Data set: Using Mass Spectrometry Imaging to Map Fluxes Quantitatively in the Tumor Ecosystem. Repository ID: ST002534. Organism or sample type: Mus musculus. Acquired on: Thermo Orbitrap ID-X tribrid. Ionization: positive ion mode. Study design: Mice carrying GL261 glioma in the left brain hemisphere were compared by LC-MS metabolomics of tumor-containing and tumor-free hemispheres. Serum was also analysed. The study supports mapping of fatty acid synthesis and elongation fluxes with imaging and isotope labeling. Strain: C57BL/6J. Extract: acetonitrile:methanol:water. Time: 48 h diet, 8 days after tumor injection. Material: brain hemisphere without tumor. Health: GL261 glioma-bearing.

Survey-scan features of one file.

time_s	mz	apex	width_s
54	119.086	1.7e5	10
54	432.229	1.1e5	10
54	460.270	8.3e4	17
54	113.058	7.7e4	10
54	462.139	7.1e4	8
56	652.412	1.1e6	13
56	436.233	6.1e5	12
56	415.203	2.2e5	17
56	217.107	1.5e5	7
56	309.227	1.3e5	8
56	392.749	1.3e5	13
56	221.175	1.1e5	7
56	348.722	9.9e4	8
56	427.102	7.0e4	10
57	520.333	2.1e6	10
57	564.359	2.1e6	12
57	476.307	2.0e6	10
57	608.385	1.7e6	12
57	251.185	5.8e5	8
57	526.293	5.2e5	14
57	473.265	3.3e5	15
57	428.373	2.9e5	19
57	173.478	2.7e5	22
57	480.309	1.9e5	12
57	784.490	1.5e5	13
57	464.313	1.1e5	10
59	193.143	7.1e6	8
59	522.355	1.4e6	12
59	432.280	1.4e6	8
59	524.371	9.8e5	12
59	388.254	9.2e5	8
59	426.358	8.8e5	10
59	544.340	4.7e5	12
59	448.342	4.5e5	12
59	175.133	4.3e5	5
59	398.327	4.1e5	8
59	568.340	3.6e5	12
59	485.431	3.4e5	15
59	502.293	2.9e5	14
59	209.138	2.5e5	7
59	482.324	2.4e5	12
59	215.125	1.8e5	9
59	424.342	1.6e5	10
59	268.175	1.5e5	10
59	115.075	1.3e5	8
59	371.228	1.2e5	7
59	454.389	7.1e4	15
59	237.170	7.1e4	8
61	193.143	7.6e6	8
61	496.340	4.1e6	10
61	400.342	1.3e6	10
61	372.311	7.6e5	10
61	344.228	4.1e5	7
61	122.096	3.5e5	7
61	210.170	2.7e5	7
61	370.295	2.2e5	9
61	454.293	1.7e5	8
61	327.201	1.6e5	7
61	135.102	1.5e5	7
61	494.324	1.1e5	10
61	149.023	9.8e4	12
61	272.258	8.9e4	9
61	438.298	8.4e4	8
61	230.248	7.0e4	9
62	117.091	1.2e6	10
62	239.149	7.9e5	5
62	117.090	3.1e5	5
62	267.086	3.0e5	5
62	344.280	3.0e5	7
62	394.222	1.4e5	10
62	301.285	9.4e4	7
64	89.060	9.0e5	5
64	133.086	6.0e5	5
64	89.059	1.7e5	7
64	332.331	1.5e5	15
64	223.060	1.3e5	7
64	144.982	1.0e5	9
64	171.112	9.9e4	9
64	238.165	8.1e4	5
66	233.915	2.6e5	7
66	232.154	2.1e5	5
66	195.119	1.9e5	7
66	201.039	1.4e5	5
66	121.966	1.2e5	11
66	212.091	1.0e5	5
66	127.072	9.6e4	7
68	123.055	1.5e6	6
68	212.095	1.3e6	11
68	123.054	2.3e5	7
68	235.913	2.2e5	7
68	104.071	1.3e5	15
68	81.045	1.2e5	15
69	114.090	2.1e5	11
69	80.049	1.0e5	9
75	123.055	3.9e6	9
77	92.037	6.7e5	17
84	79.042	1.5e5	26
90	92.037	7.7e5	9
90	122.096	2.5e5	19
98	122.096	1.1e6	9
100	123.054	1.8e5	8
101	79.042	1.7e5	35
103	400.342	1.1e5	17
107	123.055	2.5e6	7
107	496.340	1.4e6	11
107	122.097	1.2e6	9
107	522.356	3.1e5	15
107	524.371	2.4e5	15
107	81.045	1.6e5	39
107	482.324	1.3e5	13
107	300.290	1.2e5	11
107	136.112	1.1e5	7
107	526.293	1.1e5	15
107	282.279	9.5e4	11
107	480.309	8.1e4	11
107	502.293	7.3e4	15
109	372.311	1.6e5	9
109	454.293	1.5e5	9
109	344.280	1.2e5	7
109	297.097	8.5e4	9
109	130.086	7.3e4	9
109	123.053	7.0e4	9
111	124.059	1.1e6	7
111	271.075	9.3e5	5
111	80.049	5.5e5	7
111	298.097	4.5e5	5
111	310.201	1.4e5	5
111	80.049	1.1e5	7
111	296.099	1.1e5	5
111	119.060	9.9e4	11
111	635.159	8.4e4	7
114	250.093	3.1e5	9
114	380.256	8.6e4	7
116	220.115	3.1e5	13
118	220.118	2.2e6	13
118	202.107	1.9e5	9
118	184.097	7.1e4	9
120	81.045	1.5e5	7
125	171.076	9.8e4	14
127	92.037	7.3e5	22
127	79.042	1.8e5	62
129	81.045	1.7e5	44
131	246.170	2.0e5	15
138	91.029	1.6e5	18
140	136.062	2.8e5	13
146	141.066	3.7e5	13
146	269.098	1.1e5	25
146	95.060	8.4e4	11
151	136.062	3.9e6	7
151	268.099	2.6e6	9
151	268.097	7.7e5	7
151	372.078	8.8e4	20
153	688.210	8.2e4	13
155	92.037	9.2e5	20
155	232.154	6.8e5	16
157	268.104	5.0e7	18
157	136.062	8.5e6	12
157	269.101	7.9e5	18
157	479.192	3.2e5	16
157	201.039	3.2e5	14
157	173.478	2.2e5	11
157	91.029	1.6e5	42
157	543.187	1.6e5	14
157	119.035	1.3e5	11
157	137.059	1.1e5	9
157	155.034	9.8e4	16
157	450.055	8.3e4	20
158	136.058	7.1e4	11
160	67.025	1.6e5	18
160	268.090	1.3e5	7
162	268.100	4.8e6	14
162	136.060	1.5e6	9
162	92.036	1.8e5	9
162	269.097	8.4e4	9
164	173.477	1.6e5	23
164	360.362	7.9e4	33
165	114.066	1.2e6	7
165	114.066	2.2e5	20
171	92.037	8.2e5	20
171	81.045	1.8e5	47
173	114.066	1.7e6	9
175	210.134	1.0e5	21
180	114.066	7.2e5	10
184	79.042	1.7e5	10
184	91.029	1.4e5	13
186	92.037	7.5e5	19
186	332.331	2.6e5	53
186	122.096	1.4e5	97
186	137.045	1.3e5	10
190	137.046	3.1e6	7
190	219.098	8.2e4	21
194	137.044	1.3e6	7
194	159.028	1.1e5	7
197	137.046	8.2e6	7
197	218.139	4.5e5	21
197	91.029	1.4e5	13
197	273.084	1.2e5	13
197	138.043	9.9e4	15
199	92.037	6.8e5	30
199	241.155	1.3e5	81
